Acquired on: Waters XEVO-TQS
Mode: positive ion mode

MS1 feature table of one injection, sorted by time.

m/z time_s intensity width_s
318.309 456 1.7e7 12
376.472 456 1.4e7 18
387.688 458 1.2e7 181
335.008 460 9.6e6 209
335.513 462 8.9e6 205
488.630 464 1.0e7 170
374.329 464 9.1e6 215
488.693 464 8.8e6 168
402.622 464 8.7e6 199
113.677 466 9.9e6 265
374.266 466 9.2e6 221
373.951 466 8.6e6 219
240.734 466 7.5e6 201
319.381 468 4.2e7 8
318.624 468 4.1e7 8
318.561 468 3.9e7 8
318.498 468 3.2e7 8
320.200 468 2.1e7 6
320.011 468 2.1e7 8
320.074 468 2.0e7 8
320.137 468 2.0e7 8
318.435 468 1.5e7 20
460.718 468 1.2e7 199
90.923 468 1.2e7 193
90.734 468 1.0e7 203
268.589 468 1.0e7 199
345.721 468 1.0e7 211
460.781 468 9.6e6 205
306.588 468 7.6e6 221
347.296 468 7.0e6 34
430.284 470 1.1e7 42
430.347 470 9.7e6 152
388.948 470 9.6e6 195
388.885 470 8.8e6 197
429.906 470 8.3e6 122
346.666 470 8.2e6 195
389.389 470 8.1e6 197
430.410 470 8.1e6 168
429.780 470 8.0e6 40
429.843 470 7.9e6 110
